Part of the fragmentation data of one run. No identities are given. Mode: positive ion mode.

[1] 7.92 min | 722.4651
115.0776 : 19 | 117.0962 : 60 | 157.1094 : 18 | 175.1375 : 59 | 186.1299 : 26 | 233.1780 : 22 | 371.2451 : 17 | 377.1815 : 18 | 435.2163 : 21 | 493.2678 : 18 | 667.3768 : 22 | 693.4597 : 18 | 719.4716 : 18 | 722.4641 : 999

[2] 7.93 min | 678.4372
103.0424 : 25 | 117.0944 : 56 | 157.1075 : 21 | 175.1366 : 45 | 233.1774 : 15 | 347.1694 : 13 | 389.2546 : 18 | 405.2157 : 19 | 521.2963 : 14 | 637.3842 : 15 | 642.4230 : 13 | 649.4362 : 22 | 649.9420 : 15 | 678.4381 : 999

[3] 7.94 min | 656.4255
103.0433 : 16 | 117.0947 : 31 | 131.0745 : 16 | 175.1367 : 39 | 186.1298 : 14 | 233.1769 : 14 | 389.2473 : 16 | 419.2288 : 17 | 477.2737 : 14 | 593.3513 : 14 | 621.4197 : 14 | 627.4234 : 28 | 651.3931 : 19 | 656.4246 : 999

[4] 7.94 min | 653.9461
108.0905 : 396 | 115.0803 : 376 | 117.0951 : 999 | 131.0756 : 369 | 157.1076 : 329 | 175.1372 : 902 | 313.2058 : 322 | 361.1829 : 351 | 419.2307 : 572 | 535.3152 : 346 | 593.3518 : 451 | 627.4225 : 498 | 627.9269 : 372 | 651.4009 : 529

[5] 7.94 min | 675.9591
103.0437 : 458 | 117.0944 : 878 | 157.1267 : 365 | 175.1370 : 746 | 233.1802 : 519 | 347.1691 : 402 | 447.2956 : 282 | 463.2532 : 277 | 521.2917 : 388 | 637.3843 : 360 | 649.4335 : 464 | 649.9370 : 424 | 672.4474 : 999 | 672.9523 : 461

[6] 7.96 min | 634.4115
103.0427 : 25 | 117.0958 : 44 | 131.0734 : 16 | 175.1364 : 32 | 186.1294 : 11 | 233.1790 : 12 | 331.2123 : 14 | 375.1991 : 20 | 389.2520 : 13 | 433.2414 : 18 | 598.4010 : 11 | 605.4064 : 21 | 605.9101 : 19 | 634.4116 : 999

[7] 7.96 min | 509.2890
507.3306 : 34 | 509.2899 : 999

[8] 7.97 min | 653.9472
117.0960 : 999 | 157.1077 : 438 | 175.1356 : 842 | 233.1785 : 319 | 313.1994 : 303 | 361.1840 : 351 | 389.2503 : 299 | 477.2686 : 408 | 535.3062 : 423 | 593.3474 : 308 | 627.4218 : 430 | 650.4307 : 456 | 650.9317 : 287 | 651.4026 : 339

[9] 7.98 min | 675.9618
103.0443 : 203 | 117.0955 : 590 | 157.1320 : 212 | 175.1364 : 516 | 233.1785 : 268 | 347.1688 : 209 | 389.2517 : 228 | 405.2092 : 236 | 463.2582 : 245 | 637.3879 : 181 | 649.9520 : 183 | 672.4520 : 999 | 672.9493 : 397 | 673.4584 : 335

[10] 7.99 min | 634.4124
103.0424 : 15 | 117.0948 : 33 | 175.1363 : 15 | 186.1289 : 11 | 317.1605 : 10 | 375.2025 : 21 | 389.2556 : 10 | 433.2402 : 20 | 491.2824 : 20 | 549.3253 : 19 | 605.4074 : 23 | 605.9116 : 17 | 607.3671 : 12 | 634.4111 : 999

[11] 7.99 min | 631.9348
103.0437 : 915 | 117.0945 : 999 | 175.1376 : 754 | 186.1289 : 377 | 233.1774 : 680 | 313.2006 : 503 | 375.2002 : 406 | 389.2558 : 533 | 433.2401 : 573 | 491.2917 : 511 | 605.4106 : 575 | 605.9112 : 560 | 628.4152 : 355 | 630.3866 : 360

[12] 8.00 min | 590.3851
117.0967 : 43 | 131.0744 : 76 | 175.1361 : 32 | 233.1776 : 36 | 343.1703 : 38 | 389.2544 : 49 | 447.2952 : 40 | 554.3736 : 375 | 554.8737 : 228 | 555.3746 : 125 | 555.8800 : 32 | 587.3851 : 33 | 587.4437 : 30 | 590.3848 : 999

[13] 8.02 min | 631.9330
99.0862 : 420 | 117.0957 : 999 | 157.1259 : 310 | 175.1367 : 497 | 233.1796 : 305 | 375.2009 : 544 | 433.2440 : 719 | 491.2772 : 322 | 549.3220 : 327 | 605.4048 : 534 | 605.9147 : 517 | 607.3807 : 412 | 628.4178 : 807 | 628.9245 : 762

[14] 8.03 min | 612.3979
87.0474 : 19 | 99.0838 : 15 | 117.0958 : 31 | 175.1358 : 28 | 313.2032 : 15 | 331.2146 : 13 | 389.2094 : 13 | 447.2554 : 23 | 505.2971 : 15 | 583.3981 : 35 | 583.8990 : 33 | 610.0186 : 10 | 612.3971 : 999

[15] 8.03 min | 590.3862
108.0874 : 46 | 117.0956 : 41 | 131.0741 : 51 | 175.1354 : 40 | 291.2349 : 36 | 313.1975 : 44 | 532.6913 : 49 | 533.0280 : 80 | 554.3730 : 332 | 554.8749 : 280 | 555.3705 : 91 | 587.4156 : 38 | 588.4020 : 37 | 590.3868 : 999

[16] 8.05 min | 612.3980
117.0952 : 40 | 175.1371 : 19 | 186.1278 : 12 | 331.1777 : 17 | 331.2101 : 13 | 389.2213 : 18 | 447.2586 : 16 | 447.2949 : 15 | 505.3008 : 22 | 563.3475 : 14 | 583.3940 : 50 | 583.8931 : 22 | 584.3927 : 15 | 612.3971 : 999

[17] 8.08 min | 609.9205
117.0589 : 509 | 117.0958 : 669 | 175.1358 : 850 | 233.1805 : 362 | 331.1759 : 362 | 331.2127 : 439 | 389.2125 : 569 | 447.2578 : 483 | 563.3449 : 507 | 583.3972 : 999 | 583.8923 : 841 | 584.4022 : 499 | 606.4086 : 863 | 607.4094 : 373

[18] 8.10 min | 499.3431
481.3364 : 34 | 497.3219 : 199 | 497.3600 : 199 | 499.3415 : 999

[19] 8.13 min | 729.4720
99.0846 : 21 | 103.0443 : 20 | 115.0776 : 18 | 117.0945 : 48 | 157.1246 : 18 | 175.1393 : 45 | 186.1260 : 29 | 233.1776 : 25 | 389.2505 : 23 | 447.2935 : 25 | 449.2338 : 15 | 565.3259 : 16 | 681.4047 : 26 | 729.4723 : 999

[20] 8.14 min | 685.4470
103.0429 : 14 | 117.0945 : 30 | 157.1088 : 16 | 175.1370 : 39 | 186.1295 : 15 | 361.1843 : 15 | 389.2558 : 14 | 419.2274 : 24 | 447.2936 : 17 | 477.2701 : 18 | 535.3074 : 22 | 651.3962 : 15 | 656.4438 : 19 | 685.4445 : 999

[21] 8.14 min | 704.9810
99.0840 : 440 | 103.0436 : 515 | 115.0787 : 362 | 117.0945 : 999 | 175.1350 : 812 | 233.1780 : 609 | 347.1695 : 396 | 405.2122 : 567 | 463.2536 : 452 | 521.2971 : 337 | 579.3438 : 364 | 695.4171 : 390 | 701.4684 : 669 | 701.9739 : 474

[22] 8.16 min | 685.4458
103.0434 : 16 | 117.0953 : 59 | 157.1086 : 23 | 157.1251 : 21 | 175.1351 : 36 | 233.1786 : 20 | 389.2525 : 18 | 419.2273 : 20 | 477.2697 : 19 | 535.3079 : 17 | 593.3529 : 18 | 651.3940 : 16 | 656.9420 : 16 | 685.4446 : 999

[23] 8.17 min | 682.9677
103.0434 : 437 | 117.0951 : 986 | 175.1366 : 999 | 186.1274 : 280 | 233.1775 : 455 | 361.1851 : 256 | 419.2313 : 384 | 447.2972 : 346 | 477.2695 : 291 | 535.3101 : 279 | 593.3445 : 404 | 651.3896 : 401 | 656.4438 : 258 | 679.4554 : 455

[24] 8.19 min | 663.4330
103.0424 : 15 | 117.0960 : 33 | 157.1091 : 20 | 175.1346 : 19 | 233.1784 : 18 | 331.2108 : 14 | 375.2002 : 17 | 389.2534 : 14 | 433.2415 : 17 | 549.3226 : 25 | 607.3696 : 24 | 634.4327 : 15 | 661.4610 : 18 | 663.4317 : 999

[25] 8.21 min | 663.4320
117.0952 : 41 | 175.1353 : 25 | 233.1782 : 19 | 313.1983 : 19 | 375.2007 : 22 | 389.2545 : 18 | 433.2423 : 16 | 447.2940 : 19 | 549.3226 : 27 | 607.3577 : 16 | 634.4302 : 20 | 634.9339 : 20 | 661.4604 : 24 | 663.4302 : 999

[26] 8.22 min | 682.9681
99.0853 : 266 | 115.0792 : 170 | 117.0945 : 418 | 157.1265 : 135 | 175.1371 : 449 | 361.1908 : 125 | 419.2306 : 123 | 477.2655 : 215 | 535.3033 : 158 | 593.3492 : 274 | 678.9613 : 131 | 679.4561 : 999 | 679.9567 : 549 | 680.4551 : 275

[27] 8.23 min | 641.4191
99.0840 : 20 | 117.0951 : 80 | 175.1347 : 36 | 313.1988 : 22 | 389.2138 : 22 | 389.2491 : 22 | 447.2569 : 24 | 505.2931 : 26 | 563.3408 : 31 | 581.7182 : 20 | 612.4166 : 40 | 612.9216 : 23 | 621.3797 : 19 | 641.4183 : 999

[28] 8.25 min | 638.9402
117.0941 : 997 | 175.1364 : 734 | 233.1777 : 390 | 389.2147 : 348 | 389.2514 : 332 | 447.2558 : 405 | 448.2567 : 294 | 505.3011 : 393 | 563.3417 : 376 | 612.4131 : 999 | 612.9157 : 431 | 621.3891 : 308 | 635.4022 : 577 | 637.4029 : 306

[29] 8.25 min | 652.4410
99.0847 : 373 | 117.0937 : 366 | 175.1337 : 231 | 337.2717 : 999 | 338.2785 : 495 | 433.2430 : 233 | 491.2842 : 317 | 549.3260 : 362 | 596.0596 : 278 | 648.9184 : 335 | 649.4109 : 670 | 649.9071 : 333 | 650.0806 : 300 | 650.4095 : 386

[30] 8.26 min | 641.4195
99.0854 : 14 | 117.0585 : 16 | 117.0948 : 39 | 175.1366 : 25 | 186.1296 : 15 | 389.2149 : 21 | 447.2610 : 26 | 447.2993 : 16 | 505.3017 : 17 | 563.3458 : 16 | 612.4187 : 40 | 612.9194 : 21 | 621.3857 : 18 | 641.4196 : 999

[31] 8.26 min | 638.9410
117.0602 : 477 | 117.0940 : 999 | 175.1365 : 774 | 233.1775 : 483 | 313.2059 : 346 | 389.2148 : 546 | 447.2598 : 438 | 505.3016 : 360 | 563.3401 : 444 | 612.4186 : 880 | 612.9156 : 559 | 613.4254 : 343 | 621.3839 : 341 | 635.4267 : 507

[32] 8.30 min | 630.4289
115.0806 : 358 | 117.0574 : 419 | 117.0958 : 625 | 175.1376 : 999 | 297.2840 : 469 | 331.1714 : 394 | 391.2349 : 347 | 447.2557 : 638 | 447.2887 : 513 | 505.3001 : 536 | 621.3804 : 516 | 626.9073 : 386 | 627.4464 : 677 | 628.4653 : 669

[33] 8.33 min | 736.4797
103.0432 : 26 | 117.0948 : 64 | 157.1071 : 24 | 157.1263 : 22 | 175.1362 : 55 | 186.1268 : 34 | 233.1774 : 41 | 347.1709 : 22 | 389.2516 : 29 | 447.2919 : 24 | 521.2917 : 26 | 579.3353 : 21 | 695.4208 : 23 | 736.4790 : 999

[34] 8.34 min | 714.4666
103.0434 : 21 | 117.0946 : 51 | 175.1360 : 39 | 186.1289 : 25 | 233.1778 : 23 | 361.1871 : 23 | 389.2481 : 32 | 419.2284 : 24 | 447.2960 : 24 | 477.2739 : 23 | 535.3140 : 21 | 651.3918 : 26 | 709.4340 : 21 | 714.4669 : 999

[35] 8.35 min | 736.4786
99.0846 : 26 | 117.0948 : 57 | 157.1076 : 34 | 175.1371 : 52 | 186.1262 : 18 | 233.1747 : 25 | 313.2015 : 23 | 389.2531 : 36 | 447.2933 : 31 | 505.3351 : 32 | 521.2969 : 19 | 579.3373 : 24 | 695.4231 : 25 | 736.4798 : 999

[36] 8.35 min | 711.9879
103.0427 : 329 | 115.0796 : 272 | 117.0943 : 795 | 157.1081 : 289 | 175.1381 : 999 | 233.1781 : 352 | 389.2539 : 260 | 419.2285 : 312 | 447.2966 : 293 | 535.3061 : 296 | 651.3908 : 283 | 708.4775 : 490 | 709.4407 : 472 | 710.4347 : 283

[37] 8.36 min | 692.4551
103.0443 : 16 | 117.0954 : 50 | 157.1094 : 20 | 175.1372 : 29 | 186.1264 : 17 | 233.1786 : 21 | 331.2124 : 16 | 389.2544 : 17 | 433.2417 : 20 | 607.3633 : 17 | 663.4504 : 23 | 665.4119 : 15 | 689.4465 : 24 | 692.4530 : 999

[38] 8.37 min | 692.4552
103.0432 : 23 | 115.0799 : 15 | 117.0952 : 57 | 157.1257 : 17 | 175.1361 : 38 | 233.1777 : 20 | 375.1986 : 18 | 389.2540 : 22 | 433.2448 : 29 | 491.2838 : 18 | 549.3267 : 21 | 607.3694 : 17 | 665.4125 : 19 | 692.4543 : 999

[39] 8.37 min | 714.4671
117.0956 : 51 | 157.1075 : 26 | 175.1374 : 41 | 233.1783 : 27 | 313.2018 : 22 | 361.1879 : 23 | 389.2563 : 19 | 419.2249 : 21 | 535.3084 : 22 | 593.3553 : 29 | 651.3924 : 24 | 685.4593 : 17 | 709.4368 : 23 | 714.4663 : 999

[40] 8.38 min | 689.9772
103.0437 : 375 | 115.0787 : 446 | 117.0948 : 999 | 157.1259 : 429 | 175.1368 : 904 | 186.1270 : 466 | 233.1788 : 465 | 313.2008 : 417 | 389.2506 : 400 | 491.2820 : 486 | 549.3266 : 680 | 607.3722 : 386 | 663.4515 : 461 | 665.4095 : 577

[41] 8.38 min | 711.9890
108.0907 : 347 | 117.0943 : 986 | 157.1082 : 487 | 175.1376 : 642 | 186.1279 : 355 | 233.1758 : 315 | 419.2266 : 325 | 477.2742 : 398 | 593.3520 : 337 | 651.3964 : 371 | 708.4808 : 999 | 708.7888 : 606 | 709.1270 : 413 | 709.4595 : 672

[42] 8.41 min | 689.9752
99.0844 : 377 | 103.0431 : 528 | 117.0947 : 999 | 157.1252 : 431 | 175.1369 : 799 | 186.1278 : 439 | 233.1776 : 435 | 375.2005 : 667 | 389.2501 : 351 | 433.2438 : 330 | 549.3246 : 357 | 607.3730 : 342 | 663.4484 : 322 | 686.4669 : 509

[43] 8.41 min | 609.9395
117.0951 : 179 | 135.1204 : 144 | 149.1361 : 197 | 175.1385 : 144 | 205.1995 : 149 | 243.2147 : 145 | 257.2294 : 167 | 285.2601 : 214 | 369.3550 : 999 | 370.3596 : 391 | 389.2546 : 152 | 447.2946 : 115 | 505.3362 : 117 | 606.3846 : 117

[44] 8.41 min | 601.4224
89.0653 : 482 | 115.0827 : 392 | 117.0945 : 999 | 175.1356 : 823 | 177.1139 : 414 | 233.1750 : 679 | 313.2038 : 735 | 389.2531 : 948 | 447.2943 : 835 | 505.3412 : 870 | 563.3818 : 656 | 599.0464 : 411 | 599.3752 : 492 | 599.4232 : 656

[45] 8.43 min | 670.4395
87.0477 : 19 | 117.0588 : 20 | 117.0945 : 56 | 175.1364 : 29 | 233.1779 : 22 | 313.2023 : 17 | 389.2149 : 21 | 389.2502 : 25 | 447.2623 : 36 | 447.2929 : 32 | 505.3044 : 28 | 641.4372 : 45 | 641.9433 : 32 | 670.4402 : 999

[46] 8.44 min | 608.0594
115.0784 : 174 | 117.0952 : 167 | 135.1220 : 219 | 157.1097 : 199 | 163.1554 : 184 | 175.1373 : 169 | 203.1838 : 162 | 257.2298 : 175 | 369.3547 : 999 | 370.3607 : 354 | 389.2509 : 318 | 447.2977 : 246 | 606.0525 : 211 | 606.3918 : 521

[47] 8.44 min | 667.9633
117.0585 : 285 | 117.0949 : 674 | 157.1269 : 299 | 175.1364 : 685 | 186.1260 : 321 | 233.1801 : 309 | 389.2187 : 424 | 447.2581 : 354 | 563.3470 : 364 | 621.3882 : 285 | 641.4360 : 521 | 664.7670 : 950 | 665.1005 : 999 | 665.4305 : 693

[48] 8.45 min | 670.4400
117.0587 : 23 | 117.0947 : 43 | 175.1355 : 35 | 186.1270 : 22 | 389.2196 : 25 | 389.2535 : 24 | 447.2607 : 28 | 447.2953 : 18 | 505.2975 : 31 | 563.3426 : 28 | 621.3798 : 21 | 641.4391 : 44 | 641.9438 : 25 | 670.4398 : 999

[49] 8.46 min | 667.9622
117.0580 : 312 | 117.0941 : 486 | 175.1363 : 523 | 233.1784 : 240 | 389.2161 : 359 | 389.2490 : 218 | 447.2922 : 267 | 563.3453 : 328 | 621.3865 : 251 | 641.4392 : 407 | 664.7661 : 721 | 665.0978 : 999 | 665.4363 : 810 | 665.7631 : 418

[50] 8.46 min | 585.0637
117.0937 : 803 | 157.1085 : 468 | 175.1361 : 999 | 233.1821 : 462 | 313.2036 : 510 | 389.2538 : 859 | 404.2343 : 454 | 433.2632 : 454 | 437.2375 : 495 | 447.2986 : 516 | 553.3282 : 522 | 554.3191 : 368 | 582.0314 : 430 | 583.3987 : 474

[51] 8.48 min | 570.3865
117.0959 : 815 | 133.0900 : 302 | 175.1375 : 399 | 313.2036 : 270 | 331.2116 : 325 | 371.2455 : 358 | 382.2308 : 323 | 389.2516 : 999 | 447.2918 : 404 | 451.2560 : 242 | 505.3345 : 438 | 509.2978 : 448 | 567.3535 : 560 | 568.3521 : 388

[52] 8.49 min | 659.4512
99.0857 : 732 | 115.0796 : 417 | 117.0584 : 704 | 117.0959 : 999 | 175.1015 : 394 | 175.1345 : 610 | 447.2601 : 491 | 505.3014 : 945 | 564.3474 : 463 | 621.3783 : 988 | 656.4303 : 854 | 656.9421 : 386 | 657.4285 : 701 | 659.4561 : 826

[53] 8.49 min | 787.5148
99.0860 : 30 | 115.0786 : 24 | 117.0945 : 97 | 157.1090 : 30 | 175.1374 : 62 | 186.1284 : 30 | 233.1766 : 47 | 389.2538 : 57 | 505.3356 : 24 | 565.3226 : 25 | 623.3656 : 28 | 681.4081 : 29 | 739.4524 : 31 | 787.5124 : 999

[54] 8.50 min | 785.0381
117.0953 : 999 | 157.1246 : 526 | 158.0784 : 475 | 175.1373 : 837 | 186.1263 : 307 | 233.1793 : 592 | 313.2025 : 258 | 389.2510 : 297 | 447.2954 : 337 | 681.4073 : 326 | 739.4466 : 310 | 781.0291 : 320 | 781.5231 : 772 | 782.0347 : 463

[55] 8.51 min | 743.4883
99.0855 : 30 | 103.0425 : 29 | 117.0954 : 79 | 157.1085 : 30 | 175.1369 : 54 | 313.2031 : 31 | 389.2507 : 42 | 419.2273 : 30 | 447.2978 : 38 | 505.3396 : 29 | 593.3496 : 29 | 651.3937 : 26 | 709.4332 : 26 | 743.4870 : 999

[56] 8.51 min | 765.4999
117.0951 : 69 | 157.1087 : 38 | 175.1363 : 56 | 186.1293 : 30 | 233.1765 : 30 | 347.1663 : 21 | 389.2510 : 23 | 447.2927 : 28 | 463.2517 : 39 | 579.3342 : 28 | 637.3745 : 34 | 695.4208 : 22 | 753.4595 : 31 | 765.5008 : 999

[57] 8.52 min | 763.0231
99.0858 : 365 | 103.0442 : 221 | 115.0780 : 316 | 117.0949 : 999 | 157.1096 : 292 | 157.1258 : 436 | 175.1358 : 523 | 233.1787 : 303 | 389.2516 : 364 | 447.2917 : 367 | 637.3742 : 293 | 695.4221 : 251 | 759.5114 : 413 | 760.0174 : 268

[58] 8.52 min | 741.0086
103.0430 : 317 | 117.0951 : 999 | 157.1243 : 325 | 175.1366 : 877 | 186.1273 : 344 | 233.1773 : 486 | 313.2048 : 297 | 389.2513 : 344 | 419.2276 : 306 | 447.2958 : 317 | 593.3542 : 372 | 651.3899 : 364 | 709.4348 : 386 | 737.4929 : 459

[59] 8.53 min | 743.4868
99.0834 : 23 | 117.0950 : 53 | 157.1082 : 29 | 175.1362 : 56 | 186.1276 : 27 | 233.1789 : 28 | 331.2131 : 21 | 389.2495 : 23 | 447.2954 : 34 | 477.2650 : 22 | 535.3087 : 27 | 593.3555 : 26 | 709.4360 : 33 | 743.4858 : 999

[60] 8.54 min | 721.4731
103.0425 : 28 | 117.0948 : 45 | 157.1068 : 19 | 175.1372 : 43 | 186.1280 : 26 | 233.1782 : 27 | 313.2010 : 20 | 433.2421 : 23 | 447.2933 : 19 | 491.2832 : 18 | 549.3277 : 24 | 607.3665 : 19 | 665.4058 : 19 | 721.4729 : 999

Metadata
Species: Mus musculus
Acquired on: impact
Preparation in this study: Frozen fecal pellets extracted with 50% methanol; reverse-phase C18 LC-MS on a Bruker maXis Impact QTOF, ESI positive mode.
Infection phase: post
Time: day 35 post-infection
Method: LC-MS C18 positive ESI, maXis Impact
Latitude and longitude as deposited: 32.84 N, 117.26 W
Material: feces
Health: Chagas disease (infected)
Treatment: Trypanosoma cruzi infection (CL+Luc)
Extract: 50% methanol
